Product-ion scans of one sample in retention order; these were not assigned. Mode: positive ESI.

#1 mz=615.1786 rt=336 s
faint (<10%): 201.1231	559.2428	499.2500	588.4448	125.0361	136.0745	437.1319	558.1837	280.0387	532.9936	557.1680	414.1312	250.9948	421.0040	499.1390	558.2466	274.2048	461.2065	184.0733	284.2927	419.4271	120.0805	269.1558	357.2473	390.2466	104.1062	136.9292	156.1702	259.1217	272.1251	367.1285	470.9179	211.0994	318.0134
moderate (10-50%): 556.1650
intense (>50%): 615.1764

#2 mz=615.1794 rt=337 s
faint (<10%): 557.1724	450.9088	526.0463	309.0072	561.0409	121.0302	341.2019	468.0845	184.0745	557.9940	556.0892	200.1830	285.1317	209.0915	274.0868	282.0954	386.1466	390.8129	384.9289	558.1671	559.1420	603.0546	194.8360	425.2245	445.2032	513.4119	327.1967	390.2119	86.0945	480.9797	558.2570	303.1231	540.2147	462.8353
moderate (10-50%): 556.1653
intense (>50%): 615.1791

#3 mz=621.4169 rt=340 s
faint (<10%): 133.0838	501.2692	108.0866	387.2019	222.8846	271.0379	592.3193	244.0897	266.1836	302.8635	305.1753	459.7270
moderate (10-50%): 233.0859	398.0492	539.9974	244.1177	320.1941	411.2484	389.2229	461.9631	526.8580	419.2078	394.1444	352.1451	403.2176	619.1658	420.1770	403.7367	203.1101	538.2297	618.1624	164.9297	619.2809	267.2160	334.7729
intense (>50%): 621.4200

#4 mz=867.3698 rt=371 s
faint (<10%): 453.2441	437.1900	454.9234	454.2278	456.1656	455.2966	187.1198	290.1651	540.2977	243.1465	454.3428	356.0053	415.7231	565.2816	231.2746	424.3927	129.1010	637.6942	147.1118	184.0652	452.2478	619.3799	186.2154	469.7503	237.1398	319.1385	637.1422	175.0967	399.8518	277.2220	393.3422	644.9886	324.0221
moderate (10-50%): 454.1700	455.1683
intense (>50%): 453.1664

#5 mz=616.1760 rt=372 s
faint (<10%): 559.1686	437.1961	438.1879	599.1842	544.1490	598.1673	543.1494	555.1608	604.5291	557.2393	359.2481	512.8890	498.4200	226.9328	227.1544	498.1545	172.0612	488.0895	491.0055	437.1487	265.2632	491.6841	493.6740	443.7694	557.3470	571.1663	574.4395	119.0828	201.1637	325.3687	417.7395	117.0697
moderate (10-50%): 557.1631	614.1802	558.1653
intense (>50%): 616.1768

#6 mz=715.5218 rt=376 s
faint (<10%): 428.2593	478.1721	618.1809	95.0592	335.2352	484.0627	504.9927	208.1183	231.1569	519.7736	264.2738	665.1204	438.1891	174.1171	647.1971	485.7260	493.7719	686.1193	555.2741	300.1576	304.1382	315.1774	582.2709	653.0055
moderate (10-50%): 617.1784	117.0922	129.1010	233.1725	688.0993	187.1363	563.6763	175.1345	387.2413	655.2832	228.1776
intense (>50%): 616.1781

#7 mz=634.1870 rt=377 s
moderate (10-50%): 614.1757	632.1664	184.0746	557.1706	362.1902	618.1832	558.1671	171.1446	289.1837	390.2704	498.1494	618.2291	614.2162	254.1858	506.5432	164.1417	485.5632	151.1168	205.1633	572.1481	251.0894	510.1600	543.2214	293.1250	357.8038	402.1801	589.1783	615.1791	622.0884	591.1458	499.1259	606.1268	567.1779	628.1220
intense (>50%): 616.1735	617.1738

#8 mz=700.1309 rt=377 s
moderate (10-50%): 673.1392	691.1512	617.1866	654.1093	613.1223	654.1549	688.1491	439.0251	612.1481	241.0925	86.0944	679.1522	194.1538	608.0679	610.1379	482.8512	367.2087	191.1135	429.1559	561.3652	594.1665	611.2680	576.1205	430.2272	638.1606	340.1735	656.1647	674.1376	632.1389	673.3471	313.1756	537.1184	557.1578
intense (>50%): 672.1324	616.1821	690.1452

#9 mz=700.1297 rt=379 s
moderate (10-50%): 616.1763	673.1288	691.1497	674.1467	586.1322	670.1398	675.1478	671.1456	617.1704	583.6276	199.1797	628.3256	278.1092	437.0818	619.3045	313.2755	241.1540	366.1996	628.1412	660.1602	383.2437	619.1957	508.5623	643.3376	661.1565	632.7931	265.8524	363.1816	610.1670	618.1657	647.1859	676.1368	692.1493	570.1542
intense (>50%): 672.1309	690.1486

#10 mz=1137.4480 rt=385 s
faint (<10%): 616.4146	656.7485	1070.6292	425.2978	543.2903	662.5943	801.1977	1132.4615	185.0588	213.0912	947.1056	522.2683	559.2854	615.1898	357.1423	399.1800	610.6244	1046.4542	802.1765	925.0774	357.1837	972.7132	315.1240	425.9417	430.1777	628.2216	674.1417	555.0999
moderate (10-50%): 617.1768	618.1791	1135.5139	105.1066	567.1874	244.0988	491.8251
intense (>50%): 616.1739

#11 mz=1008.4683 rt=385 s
moderate (10-50%): 674.1252	615.1884	346.6605	218.1555	753.0956	159.0727	486.2686	676.1613	476.4732	718.1346	615.8867	675.1589	614.1781	411.7239	478.7322	621.2756	235.1266	352.1523	616.3136	692.8345	657.1866	613.2404	736.1232	758.1144	777.3115	618.2618	873.4952	302.2132	912.4364	1001.4912	460.5624	609.9908	632.9138	698.1030
intense (>50%): 616.1779	617.1808

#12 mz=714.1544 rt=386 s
faint (<10%): 104.1022	635.2063	401.1483	247.1144	293.1591	497.2048	195.0937	210.9753	251.1398	405.2436	241.1388	304.1654	50.9710	302.1649	616.0297	261.1674	270.1809	337.2322	412.1273	437.2443	447.2098
moderate (10-50%): 617.1796	688.0823	616.2524	614.1774	176.9136	695.2173	120.0797	318.1093	102.0538	255.1152	303.1089	264.2605	123.0768	634.1779
intense (>50%): 616.1771

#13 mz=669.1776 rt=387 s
faint (<10%): 419.1671	545.6151	132.0995	404.7119	136.0816	177.1120	497.2761	208.0120	185.0887	311.1388	616.3806	405.1799	447.0126	168.1079	184.0705	617.6249	166.0600	383.8803	465.3016	588.7495	619.1672	585.2337	654.2501	362.0354	656.1647	369.1733	658.1659	337.1923	503.2962	226.1491	613.3245
moderate (10-50%): 617.1800	614.1776	616.2527	618.1761
intense (>50%): 616.1767

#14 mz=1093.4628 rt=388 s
faint (<10%): 986.6812	389.1911	617.4070	570.2856	758.1857	255.1057	608.2904	892.2597	813.4489	861.2419	130.1101	632.2587	258.1372	613.9991	710.1216	577.2634	616.9625	829.5071	616.2961	757.1978	546.3071	825.3502	944.6173	1067.0936	135.1186	497.1959	759.2067	844.6096
moderate (10-50%): 614.1829	615.0581	1021.1064	618.1729	911.0317	330.1189
intense (>50%): 616.1756	617.1807

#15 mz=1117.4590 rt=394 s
faint (<10%): 615.1830	520.3416	542.3216	1117.4484	658.2004	836.4957	319.2000	615.9857	1115.4493	244.0865	409.1146	568.3699	241.9917	521.3378	442.1673	442.2342	500.8642	180.0713	364.2475	524.2671	566.4021	93.0465	274.0965	1078.5796	184.1110	634.1835	619.1767	546.6281	342.1784	554.5056	616.6716	460.5328
moderate (10-50%): 617.1801	618.1869	614.1834
intense (>50%): 616.1776

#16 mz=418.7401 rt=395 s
moderate (10-50%): 181.0222	159.0577	240.1001	291.1287	356.2415	125.0029	169.0396	116.9816	197.1345	317.1900	251.1488	259.1156	280.1986	281.1611	240.0289	378.1106	301.1766	142.9488	210.9697	167.0451	251.1179	139.0988	177.1305	376.1804	320.2046	292.0303	316.1447	112.9914	289.1550	319.1925	353.1663	51.9421
intense (>50%): 280.1490	184.0744	104.1076	337.2065

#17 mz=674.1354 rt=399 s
faint (<10%): 638.1625	656.1674	558.1674	522.1450	540.1516	539.1519	532.2699	110.0673	612.8870	634.1842	595.1708	543.3242	616.7019	120.0851	512.3362	587.0919	596.1575	674.1452	254.1640	639.1575	596.8032	347.1609	658.2327	556.3098	568.1829	558.2948	635.2023
moderate (10-50%): 618.1849	521.1407	614.1812	615.1897	657.1862	594.1727	612.1775
intense (>50%): 616.1760	617.1779

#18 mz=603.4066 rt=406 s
faint (<10%): 459.2302	486.9217	167.9814	186.0795	253.1472	268.9927	533.3791	130.0488	506.2118	227.0914	509.2083	387.1583	146.9766	301.1530	601.3559	399.2274	169.0962	525.1111	146.1343	556.9933	421.2977	203.1778	189.1207	264.2764	526.2277
moderate (10-50%): 313.2739	514.9751	166.0700	186.9320	317.2127	184.0701	279.1777	326.0572	329.2344	353.1712
intense (>50%): 603.4016

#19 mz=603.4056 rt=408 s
faint (<10%): 460.2596	233.0797	326.1580	445.3202	124.0845	225.1605	415.2284	386.0642	132.1017	480.3385	233.1677	414.0344	512.2275	152.0640	291.2223	497.2093	251.1525
moderate (10-50%): 277.1589	290.0497	484.9064	121.1022	436.4010	434.4970	337.2687	318.1483	136.0166	479.2544	601.3223	320.1903	95.0145	184.0729	395.1274	193.8521	104.1083	210.9638
intense (>50%): 603.4089

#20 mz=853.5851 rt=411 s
moderate (10-50%): 104.1042	459.2445	519.3243	518.3211	117.0903	518.4409	339.3452	518.2690	778.2757	105.1106	413.2982	463.2414	496.3396	534.3207	286.1626	522.3771	829.9993	184.0757	497.3420	818.5623	850.4600	229.0848	763.8196	809.0261	336.2325	475.2545	185.1642	479.3367	534.2840	575.2589	669.4631	832.6300	230.0999	646.9177	793.4327
intense (>50%): 853.5854

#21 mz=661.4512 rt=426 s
moderate (10-50%): 617.1820	347.7058	184.0748	321.2804	380.2131	419.3265	580.7997	302.9955	558.1074	559.1552	616.1779	379.1866	220.1011	164.9223	485.2665	580.2010	305.1967	496.2624	302.8882	173.0983	242.2876	343.1947	590.1500	494.2672	490.1657	275.0885	555.3870	556.9763	640.4843	413.2591	560.1709	619.1772	340.9043	623.5236	163.0006
intense (>50%): 661.4512

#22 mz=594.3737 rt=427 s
faint (<10%): 86.0965	223.0956	298.0160	507.1996	242.2921	186.0761	284.1194	299.1633	167.1070	247.2493	458.2966	526.3021	236.8248	401.2049	322.9928	167.0633	369.8807	416.3155	549.9752	294.2259	454.3258	137.0575	140.0689	321.2411	377.1995
moderate (10-50%): 125.0031	185.0785	115.0429	411.3106	453.3243	412.3098	150.1680	322.2609	104.1043	453.3182
intense (>50%): 184.0745

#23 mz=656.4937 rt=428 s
faint (<10%): 614.1737	618.1851	588.2648	619.1755	635.1976	272.0209	115.0782	199.9470	543.5005	617.2996	345.0162	395.1203	415.2171	418.7242	608.2455	61.8968	186.0692	217.1237	396.1206	475.3185	215.1657	415.0956	204.0861	385.1788	634.2178	366.1703	64.0786	335.9491	557.2153	615.1383	262.0553	342.3040	257.2921
moderate (10-50%): 557.1602
intense (>50%): 616.1782	617.1802

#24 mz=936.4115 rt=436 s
faint (<10%): 618.2285	423.3202	184.0732	456.1663	275.0976	717.4160	621.7268	365.2085	656.1732	594.1637	731.4819	420.1932	475.3719	603.9527	889.4953	582.4285	634.1166	331.8151	616.3568	717.3627	332.1411	428.2506	458.3554	557.2885	648.3651	716.3674	289.1669	416.2337	693.0912	933.5676	179.0351
moderate (10-50%): 618.1888	614.1776	617.3629
intense (>50%): 616.1786	617.1809

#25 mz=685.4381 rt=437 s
moderate (10-50%): 366.1395	242.2729	341.1724	343.2233	517.1700	365.2514	389.2532	428.0159	133.0951	365.2855	419.2155	558.2938	271.1162	366.2039	367.2467	464.3455	383.1637	403.1135	669.3605	184.0733	337.1044	535.1530	207.0640	296.2302	356.1325	521.1241	642.2010	262.1416	359.0645	363.1934	319.2270	373.2288	547.3459	366.2646
intense (>50%): 365.1358	365.2029

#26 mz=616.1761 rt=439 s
faint (<10%): 349.2349	601.1440	264.2669	274.0941	555.1698	389.1519	498.1638	559.1706	215.0486	179.0324	549.5778	578.1568	197.0451	279.1580	121.0300	168.0588	551.9384	339.1989	543.1274	577.5738	515.7200	347.2506	135.0770	598.1822	184.0742	235.1296	176.1054	196.0613	275.0911	331.2177	338.2075	556.1980
moderate (10-50%): 557.1631	558.1622	614.1833
intense (>50%): 616.1760

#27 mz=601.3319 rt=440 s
moderate (10-50%): 155.0134	459.3149	342.3062	95.0882	111.1144	98.9847	221.2522	234.1674	598.2705	335.0309	344.1888	184.0758	215.0952	137.0572	471.3495	227.1574	292.1490	343.3129	317.0592	408.2222	429.3041	109.0974	313.2846	324.1900	128.1539	145.0694	166.9166	265.8916	372.9677	421.2734	546.3471	173.0168	334.1219	200.1405	263.0597
intense (>50%): 341.3058

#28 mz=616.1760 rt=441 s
faint (<10%): 558.1631	184.0692	274.0901	165.0111	204.0878	598.1724	434.3436	272.1744	387.0255	291.1883	229.1150	375.2592	412.0506	581.1335	117.0912	471.3193	555.1572	324.1757	341.3073	211.0648	605.1791	227.2053	159.0751	481.0052	498.1383	613.3683	557.2584	559.1618	614.4222	264.2642	401.1880	467.7786	389.0617
moderate (10-50%): 557.1633	614.1844
intense (>50%): 616.1746

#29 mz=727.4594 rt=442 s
moderate (10-50%): 390.2860	184.0721	341.2999	98.0239	166.9371	406.2165	235.1723	279.1845	377.2720	415.1757	314.1261	339.2849	164.9270	337.1263	725.5313	247.2081	140.0663	146.9815	121.0978	372.2272	581.3061	498.0960	579.7591	598.2405	725.4778	186.0851	264.2927	340.3065	409.0419	265.2145	314.0767	317.2766	639.3059	661.4280	248.2469
intense (>50%): 727.4629

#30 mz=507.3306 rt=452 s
faint (<10%): 321.2478	190.8472	382.1841	203.0449	162.0146	177.0539	280.9679	386.2363	450.3179	235.1451	437.1865	279.1118	367.3297	389.2699	349.1970	267.0015	323.2533	371.2196	374.8092	229.1543	411.3250	426.1348	184.0759	208.9362	321.2015	417.2362	505.1576	287.1559	337.3237	482.2403	390.7499	265.2148
moderate (10-50%): 332.0362	171.0604	155.0669
intense (>50%): 507.3288

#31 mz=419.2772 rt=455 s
faint (<10%): 288.2383	294.1370	262.0997	302.2377	325.1682	227.1367	370.2130	417.2485	220.1303	356.2154	337.1814	326.1762	377.3034	116.9773	248.9806	222.0545	374.0554	250.8724
moderate (10-50%): 112.0476	260.7630	361.0112	263.0568	214.1810	299.1905	136.9271	373.2331	417.4231	333.1673	127.1524	228.9829	184.0706	125.0008	157.0984	384.3128	293.1389
intense (>50%): 419.2755

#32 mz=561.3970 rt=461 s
faint (<10%): 288.1302	313.2779	201.1149	286.1731	388.1813	248.1093	266.2809	515.3123	172.9517	211.1488	258.1662	291.2259	321.2429	502.3156	153.0511	301.8128	86.0318	391.1194	463.2543	505.2515	239.1429
moderate (10-50%): 382.2891	170.1191	301.1466	293.2614	448.1881	260.1791	404.2281	309.1259	445.2660	315.1877	402.9822	129.0671	182.0829	295.1913
intense (>50%): 561.3962

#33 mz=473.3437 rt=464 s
faint (<10%): 471.3019	222.2645	414.4023	452.9196	193.0640	281.1475	300.1914	135.9841	272.1186	419.1869	393.1224	432.3365	471.1207	193.0446	327.2501	419.3171	124.9983	191.1436	209.0452	217.0470	275.1173	250.8909	332.2060	469.1983	164.9372	330.1368	251.0452	309.0941	363.1819	380.2779	471.3580	147.0465	409.3836	423.3485	356.2149
intense (>50%): 473.3424

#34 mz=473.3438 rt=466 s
faint (<10%): 162.0525	230.0910	136.0723	195.0274	341.2340	337.1885	97.0619	415.2447	387.0648	394.3218	236.1336	469.9439	215.1274	116.0717	369.9642	129.0535	137.1015	184.0759	389.0737	156.0784	157.1232	362.2054	374.2358	230.9028	330.8454	149.1343	164.9245	429.2713	372.3271	471.3411	468.7768	343.1535	381.1082
moderate (10-50%): 432.0517	256.1673
intense (>50%): 473.3445

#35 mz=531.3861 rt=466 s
faint (<10%): 249.1153	521.7825	281.1477	285.2355	174.0539	466.2667	480.5695	129.0647	201.0979	378.2613	529.3793	488.4674	234.1188	244.1331	410.0679	242.2947	507.3624	503.3004	366.2990	321.1978	173.0849
moderate (10-50%): 474.2903	95.0863	164.9213	216.1451	312.9506	138.0644	365.2041	143.0170	387.1743	436.3222	518.3146	119.0178	369.2534	182.0426
intense (>50%): 531.3829

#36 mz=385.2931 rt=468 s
faint (<10%): 325.3286	99.0818	199.0988	325.0357	111.0475	341.1572	91.0555	232.0856	124.1200	132.0882	141.9999	230.0671	153.0758	242.2455	361.4269	123.0791	109.0996	155.0354	95.0980	183.0365	332.1595	81.0701	153.0512	187.0220	151.1096	247.0741	349.2974	144.0396	159.0829	338.3433	383.2304	217.1587	366.1586	348.2857
moderate (10-50%): 324.3265
intense (>50%): 385.2929

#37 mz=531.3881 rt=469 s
faint (<10%): 209.0772	143.0160	280.1523	89.0053	297.2408	373.2601	352.8544	232.1280	256.1708	285.1754	238.8572	423.2470	97.0640	335.1223	461.2202	417.1958	265.0337	279.8563
moderate (10-50%): 474.2807	111.0747	161.0975	187.1118	189.1348	191.1055	357.2180	245.0878	238.0070	437.2324	101.1083	280.9914	343.2238	244.1364	298.2835	333.2473	362.2777
intense (>50%): 531.3856

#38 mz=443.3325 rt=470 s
faint (<10%): 184.0731	367.8146	320.1547	337.1227	167.0990	441.2813	85.0371	145.0455	149.0614	185.1534	194.1194	212.2390	414.1435	218.1144	427.2965	171.0978	338.8549	363.1100	152.0762	295.0954	161.0620	249.1121	319.9591
moderate (10-50%): 211.7614	186.0851	175.0834	297.1958	210.0312	290.9950	213.1086	274.1062	265.1401	372.3269	181.1131	385.1885
intense (>50%): 443.3314

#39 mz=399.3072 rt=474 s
faint (<10%): 257.0464	184.0625	184.9346	245.0846	337.3019	300.1988	339.2249	327.3045	295.1982	296.2927	115.0525	234.2376	333.3197	364.2288	361.2681	315.1949	196.0838	394.9856	396.8763
moderate (10-50%): 203.0677	128.0844	80.0567	187.0302	130.9483	379.3062	185.0833	343.2237
intense (>50%): 399.3093

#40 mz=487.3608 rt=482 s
faint (<10%): 365.1356	161.1326	211.7672	253.1948	467.1726	460.4258	367.2004	376.2380	382.3275	440.1629	162.9926	426.2575	371.2537	471.3409	163.0357	347.1899	184.9614	150.0849	319.9092	364.3156	485.4054	249.1466	275.0910	437.2068	481.0575	183.0550	397.1292	281.1576	190.1172	425.1952	427.1897	449.2762	204.0316	233.1798	485.3660
intense (>50%): 487.3611

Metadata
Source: Mus musculus
Mass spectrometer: maXis
Sample: method: extraction methanol-water (1:1); C18 positive ESI; sex: female; health: healthy; genotype: specific pathogen free; extract: methanol-water (1:1)
Dataset: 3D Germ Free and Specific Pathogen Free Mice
